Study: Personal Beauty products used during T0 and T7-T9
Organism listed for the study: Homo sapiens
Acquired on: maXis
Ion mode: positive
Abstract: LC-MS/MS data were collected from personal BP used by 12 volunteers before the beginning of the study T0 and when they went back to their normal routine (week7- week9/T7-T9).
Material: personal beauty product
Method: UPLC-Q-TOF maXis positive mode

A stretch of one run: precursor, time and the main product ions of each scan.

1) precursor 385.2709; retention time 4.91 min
139.986 : 340; 175.142 : 292; 222.929 : 351; 226.217 : 670
240.231 : 999; 241.232 : 367; 270.237 : 324; 284.263 : 473
333.249 : 298; 360.257 : 276

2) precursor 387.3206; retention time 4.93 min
115.095 : 138; 226.218 : 112; 241.231 : 125; 266.244 : 291
284.257 : 999; 285.258 : 256; 323.115 : 114; 356.182 : 112
368.251 : 123; 387.319 : 193

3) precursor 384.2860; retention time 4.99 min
178.918 : 183; 226.217 : 999; 227.228 : 239; 270.239 : 191
299.272 : 317; 301.272 : 124; 343.210 : 311; 343.281 : 126
381.782 : 197; 384.286 : 390

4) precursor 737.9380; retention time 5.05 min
133.087 : 310; 171.139 : 999; 177.115 : 273; 352.253 : 155
651.388 : 177; 727.454 : 170; 729.417 : 273; 729.928 : 181
735.411 : 275; 737.930 : 181

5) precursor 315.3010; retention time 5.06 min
105.035 : 66; 182.990 : 61; 226.217 : 999; 227.220 : 210
228.226 : 59; 269.150 : 59; 275.133 : 71; 280.077 : 61
284.137 : 108; 315.300 : 672

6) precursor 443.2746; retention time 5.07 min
171.138 : 184; 176.115 : 127; 202.097 : 144; 227.205 : 142
261.108 : 515; 320.291 : 443; 321.305 : 131; 338.303 : 182
441.367 : 139; 443.271 : 999

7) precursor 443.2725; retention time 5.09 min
151.885 : 300; 171.137 : 699; 219.128 : 281; 313.254 : 400
319.178 : 270; 320.298 : 999; 331.205 : 400; 338.300 : 366
441.361 : 392; 443.275 : 351

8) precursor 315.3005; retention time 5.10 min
182.997 : 287; 191.037 : 626; 200.044 : 282; 201.006 : 247
226.218 : 787; 237.027 : 287; 275.133 : 999; 282.932 : 263
284.140 : 862; 315.299 : 572

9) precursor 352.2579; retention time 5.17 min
159.992 : 30; 185.108 : 42; 222.072 : 36; 229.914 : 34
284.942 : 30; 308.906 : 35; 309.251 : 122; 309.277 : 41
310.259 : 80; 352.258 : 999

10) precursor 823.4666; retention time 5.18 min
171.141 : 127; 227.068 : 102; 235.030 : 104; 240.228 : 101
371.194 : 106; 636.258 : 106; 688.789 : 101; 805.485 : 106
819.511 : 136; 823.465 : 999

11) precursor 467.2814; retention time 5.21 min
133.085 : 198; 134.082 : 207; 171.138 : 999; 172.141 : 214
277.114 : 204; 337.248 : 227; 380.094 : 195; 456.255 : 217
456.767 : 201; 458.777 : 214

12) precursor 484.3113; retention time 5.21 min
111.084 : 270; 145.050 : 222; 171.138 : 999; 172.138 : 455
288.926 : 233; 293.162 : 400; 318.667 : 237; 359.216 : 237
387.322 : 255; 478.275 : 429

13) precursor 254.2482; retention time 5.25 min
85.099 : 398; 159.008 : 329; 171.113 : 259; 177.157 : 430
185.154 : 285; 195.003 : 285; 213.930 : 424; 233.172 : 443
244.140 : 392; 254.249 : 999

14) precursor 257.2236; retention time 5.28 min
131.961 : 250; 133.089 : 291; 163.110 : 319; 167.141 : 368
171.131 : 319; 176.113 : 402; 205.122 : 319; 238.210 : 402
239.213 : 326; 257.224 : 999

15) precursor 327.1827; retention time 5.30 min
107.069 : 818; 127.086 : 442; 129.101 : 509; 130.088 : 438
147.114 : 414; 212.235 : 295; 226.215 : 999; 254.239 : 490
291.217 : 309; 311.273 : 585

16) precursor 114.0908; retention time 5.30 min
114.092 : 999; 114.111 : 136; 114.262 : 94

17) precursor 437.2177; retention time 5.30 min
140.918 : 205; 173.165 : 194; 209.821 : 140; 326.116 : 148
336.289 : 148; 357.259 : 999; 357.322 : 179; 358.262 : 205
360.271 : 137; 366.155 : 254

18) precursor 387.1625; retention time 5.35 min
136.918 : 165; 172.943 : 100; 254.249 : 999; 255.248 : 175
305.110 : 105; 308.853 : 69; 323.117 : 74; 341.129 : 231
359.137 : 116; 364.145 : 110

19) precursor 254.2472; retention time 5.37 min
110.977 : 107; 115.074 : 399; 115.094 : 89; 116.077 : 131
122.066 : 86; 183.946 : 115; 201.009 : 76; 238.916 : 87
239.147 : 80; 254.246 : 999

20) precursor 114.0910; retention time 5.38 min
94.805 : 260; 114.091 : 999

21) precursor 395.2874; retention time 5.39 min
116.071 : 256; 142.044 : 439; 161.133 : 298; 218.981 : 230
262.115 : 361; 268.315 : 267; 283.132 : 345; 336.351 : 293
393.304 : 298; 395.284 : 999

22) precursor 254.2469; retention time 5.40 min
107.083 : 165; 162.098 : 154; 177.003 : 268; 194.107 : 187
203.111 : 999; 204.109 : 217; 212.116 : 606; 213.131 : 173
221.120 : 179; 254.245 : 252

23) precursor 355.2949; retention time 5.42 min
211.209 : 71; 268.260 : 481; 268.302 : 89; 269.270 : 46
270.910 : 62; 271.120 : 52; 311.268 : 63; 325.284 : 47
331.299 : 53; 355.295 : 999

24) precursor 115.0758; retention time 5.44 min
114.091 : 657; 114.137 : 37; 115.075 : 999; 115.099 : 193

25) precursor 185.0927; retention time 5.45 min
111.086 : 234; 126.079 : 263; 128.105 : 363; 142.121 : 273
158.152 : 318; 161.126 : 224; 170.058 : 278; 181.914 : 303
182.024 : 129; 185.093 : 999

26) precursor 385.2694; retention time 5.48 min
136.921 : 163; 175.109 : 259; 185.093 : 999; 203.102 : 337
254.248 : 180; 284.223 : 216; 323.122 : 176; 341.132 : 326
359.137 : 171; 385.268 : 214

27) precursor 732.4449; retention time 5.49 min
89.060 : 155; 133.087 : 216; 177.112 : 94; 199.169 : 999
200.173 : 175; 227.200 : 93; 525.291 : 91; 729.408 : 126
729.934 : 93; 730.426 : 153

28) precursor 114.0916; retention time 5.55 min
94.042 : 300; 114.092 : 999

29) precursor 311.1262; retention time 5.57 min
142.940 : 287; 157.136 : 173; 173.131 : 217; 228.866 : 146
249.080 : 152; 283.026 : 146; 293.216 : 193; 294.173 : 149
304.998 : 164; 311.127 : 999

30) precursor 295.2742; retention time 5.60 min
115.092 : 71; 175.106 : 63; 179.000 : 56; 181.081 : 53
207.054 : 72; 249.073 : 57; 251.248 : 114; 252.249 : 54
253.263 : 123; 295.274 : 999

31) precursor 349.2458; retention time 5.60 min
127.146 : 111; 222.896 : 142; 223.137 : 80; 253.206 : 123
254.214 : 96; 267.226 : 117; 333.169 : 101; 333.292 : 82
347.293 : 127; 349.247 : 999

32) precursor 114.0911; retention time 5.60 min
97.580 : 213; 114.090 : 999

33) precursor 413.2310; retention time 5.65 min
102.130 : 69; 102.964 : 77; 103.050 : 999; 103.140 : 77
131.078 : 97; 254.248 : 77; 289.219 : 78; 353.178 : 74
369.180 : 75; 373.307 : 116

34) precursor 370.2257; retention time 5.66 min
130.083 : 56; 169.197 : 58; 211.204 : 85; 254.247 : 568
254.289 : 61; 255.245 : 91; 268.263 : 999; 269.269 : 149
282.280 : 275; 283.281 : 109

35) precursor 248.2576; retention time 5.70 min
77.966 : 303; 113.130 : 239; 125.090 : 278; 155.106 : 318
169.196 : 253; 207.137 : 999; 225.142 : 323; 230.191 : 278
231.226 : 422; 233.998 : 259

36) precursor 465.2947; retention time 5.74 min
165.054 : 57; 167.077 : 40; 177.108 : 53; 178.121 : 34
226.216 : 999; 227.219 : 122; 327.260 : 54; 345.275 : 65
401.211 : 39; 465.294 : 492

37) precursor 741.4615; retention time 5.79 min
107.072 : 390; 187.029 : 153; 199.168 : 999; 200.172 : 362
227.201 : 146; 275.256 : 408; 292.285 : 318; 355.213 : 223
372.241 : 284; 741.460 : 466

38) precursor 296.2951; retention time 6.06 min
193.164 : 71; 223.259 : 107; 239.238 : 130; 257.240 : 139
267.083 : 141; 279.246 : 32; 296.296 : 999

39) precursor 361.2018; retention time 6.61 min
226.217 : 182; 281.246 : 999; 282.050 : 94; 282.251 : 409
282.802 : 52; 283.250 : 213; 301.143 : 154; 319.679 : 171
346.279 : 265; 359.272 : 122

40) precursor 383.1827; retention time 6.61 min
142.935 : 244; 143.005 : 282; 185.091 : 234; 217.885 : 225
241.922 : 234; 311.209 : 272; 322.312 : 344; 324.326 : 421
325.334 : 258; 383.185 : 999

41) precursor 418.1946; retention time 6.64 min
109.034 : 265; 127.115 : 265; 145.052 : 290; 271.196 : 277
297.205 : 249; 315.220 : 652; 316.213 : 277; 395.175 : 999
396.181 : 440; 413.185 : 396

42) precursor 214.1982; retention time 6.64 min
113.999 : 165; 125.988 : 129; 130.113 : 129; 140.037 : 179
142.121 : 341; 155.000 : 140; 172.173 : 132; 184.168 : 143
198.189 : 176; 214.198 : 999

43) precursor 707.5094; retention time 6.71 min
89.063 : 49; 320.319 : 40; 325.272 : 999; 326.274 : 284
326.321 : 41; 327.269 : 58; 405.230 : 187; 509.845 : 41
704.445 : 40; 705.428 : 41

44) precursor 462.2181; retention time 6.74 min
267.163 : 322; 271.191 : 327; 287.186 : 285; 289.205 : 244
315.217 : 356; 359.248 : 485; 371.233 : 337; 421.197 : 750
439.204 : 999; 440.198 : 467

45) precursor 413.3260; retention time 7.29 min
97.105 : 986; 111.076 : 770; 128.159 : 864; 177.112 : 878
248.052 : 999; 250.749 : 783; 285.107 : 864; 313.212 : 878
355.259 : 851; 370.206 : 851

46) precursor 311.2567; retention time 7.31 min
84.060 : 118; 125.021 : 141; 133.101 : 165; 135.043 : 139
161.096 : 225; 177.059 : 160; 186.039 : 151; 207.103 : 123
283.160 : 116; 311.256 : 999

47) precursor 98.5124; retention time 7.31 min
87.005 : 245; 98.511 : 999

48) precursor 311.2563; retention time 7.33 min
135.043 : 479; 161.098 : 386; 174.796 : 244; 225.027 : 244
227.206 : 162; 228.010 : 162; 230.215 : 256; 269.904 : 244
298.104 : 284; 311.259 : 999

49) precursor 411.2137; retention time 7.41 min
114.137 : 109; 142.938 : 278; 175.128 : 84; 227.086 : 100
319.274 : 61; 320.046 : 81; 327.155 : 62; 404.767 : 111
409.251 : 66; 411.216 : 999

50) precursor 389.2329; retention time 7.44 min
167.036 : 138; 177.053 : 140; 195.067 : 136; 209.080 : 104
254.249 : 113; 269.173 : 89; 286.094 : 98; 309.276 : 999
310.280 : 221; 387.242 : 117

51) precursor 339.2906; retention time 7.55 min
82.026 : 290; 97.066 : 386; 104.030 : 290; 163.151 : 352
238.088 : 290; 257.250 : 307; 280.297 : 255; 301.139 : 267
337.361 : 613; 339.294 : 999

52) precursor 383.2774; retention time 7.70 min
266.138 : 142; 282.284 : 80; 315.220 : 79; 324.326 : 105
325.270 : 71; 356.673 : 92; 380.381 : 52; 380.672 : 64
381.297 : 86; 383.280 : 999

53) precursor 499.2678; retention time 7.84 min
89.061 : 54; 195.123 : 124; 227.221 : 27; 309.278 : 38
357.331 : 25; 419.314 : 32; 419.373 : 434; 420.379 : 97
497.335 : 26; 499.268 : 999

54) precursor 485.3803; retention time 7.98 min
163.082 : 54; 226.214 : 45; 259.119 : 46; 284.278 : 45
380.390 : 999; 381.392 : 238; 382.391 : 78; 389.394 : 43
483.452 : 184; 485.383 : 695

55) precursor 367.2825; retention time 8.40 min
209.128 : 404; 232.899 : 262; 247.083 : 394; 259.218 : 565
284.295 : 131; 303.920 : 545; 309.277 : 252; 324.329 : 535
327.720 : 646; 367.285 : 999

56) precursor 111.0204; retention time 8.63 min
88.004 : 999; 106.018 : 986

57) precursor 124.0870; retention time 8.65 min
77.926 : 181; 105.142 : 92; 107.059 : 140; 124.087 : 999

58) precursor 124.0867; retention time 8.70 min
123.091 : 89; 124.037 : 130; 124.088 : 999; 124.111 : 100

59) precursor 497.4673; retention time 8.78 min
185.048 : 267; 226.216 : 990; 254.249 : 835; 287.269 : 416
297.295 : 273; 315.300 : 240; 315.372 : 264; 480.460 : 422
495.568 : 307; 497.469 : 999

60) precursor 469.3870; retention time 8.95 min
86.097 : 147; 226.219 : 245; 227.198 : 149; 240.231 : 151
254.245 : 214; 270.242 : 477; 288.269 : 138; 451.440 : 134
467.457 : 170; 469.386 : 999

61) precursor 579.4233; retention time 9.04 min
137.056 : 273; 227.200 : 713; 228.198 : 264; 309.070 : 260
321.659 : 260; 322.794 : 260; 510.470 : 273; 570.838 : 422
571.342 : 246; 579.427 : 999

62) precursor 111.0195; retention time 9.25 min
88.007 : 536; 97.009 : 999; 99.891 : 333; 100.013 : 723
100.935 : 479; 102.056 : 154; 106.012 : 699; 108.858 : 146
109.019 : 544; 111.021 : 796

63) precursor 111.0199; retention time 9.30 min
98.006 : 999; 100.014 : 688

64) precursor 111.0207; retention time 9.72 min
88.002 : 786; 100.016 : 999; 109.012 : 812

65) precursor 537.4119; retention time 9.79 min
226.230 : 103; 256.230 : 118; 284.814 : 149; 360.279 : 131
382.901 : 151; 395.024 : 112; 470.366 : 142; 511.849 : 149
535.368 : 114; 537.412 : 999

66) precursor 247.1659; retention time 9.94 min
122.034 : 313; 124.086 : 999; 125.090 : 351; 148.090 : 302
165.115 : 259; 190.990 : 486; 217.138 : 324; 223.000 : 270
223.966 : 248; 230.137 : 330

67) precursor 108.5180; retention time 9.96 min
78.000 : 92; 86.005 : 88; 87.003 : 165; 89.007 : 97
90.035 : 99; 90.948 : 141; 96.010 : 166; 98.014 : 999
100.034 : 90; 107.018 : 132

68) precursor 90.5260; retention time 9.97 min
79.017 : 692; 79.995 : 163; 83.994 : 91; 87.004 : 74
87.944 : 62; 88.003 : 422; 88.023 : 999; 88.125 : 57
89.005 : 91; 89.018 : 71

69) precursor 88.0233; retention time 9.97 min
74.934 : 532; 79.999 : 999; 84.069 : 156

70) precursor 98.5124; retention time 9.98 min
77.999 : 157; 79.016 : 150; 82.997 : 125; 86.007 : 99
87.004 : 999; 88.003 : 146; 88.024 : 136; 89.926 : 48
96.010 : 583; 97.010 : 217

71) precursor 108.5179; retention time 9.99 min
77.997 : 116; 86.007 : 225; 87.004 : 999; 89.007 : 198
90.948 : 251; 95.011 : 192; 96.009 : 720; 98.014 : 967
99.017 : 111; 105.013 : 145

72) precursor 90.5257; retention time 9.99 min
77.997 : 121; 79.018 : 430; 84.111 : 54; 87.004 : 520
87.883 : 27; 88.004 : 472; 88.023 : 999; 88.875 : 42
89.001 : 138

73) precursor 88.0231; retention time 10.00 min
77.999 : 826; 86.006 : 999; 88.025 : 606

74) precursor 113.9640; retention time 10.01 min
86.057 : 39; 88.024 : 44; 90.001 : 33; 90.947 : 95
99.003 : 45; 100.941 : 35; 102.012 : 48; 108.955 : 34
112.012 : 42; 113.964 : 999

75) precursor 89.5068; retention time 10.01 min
76.936 : 16; 77.998 : 128; 79.017 : 20; 86.007 : 19
86.982 : 18; 87.004 : 999; 88.004 : 63

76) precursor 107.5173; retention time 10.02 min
77.007 : 351; 86.005 : 749; 87.002 : 333; 88.907 : 333
88.932 : 309; 89.937 : 303; 90.949 : 511; 95.011 : 999
98.014 : 333; 105.936 : 345
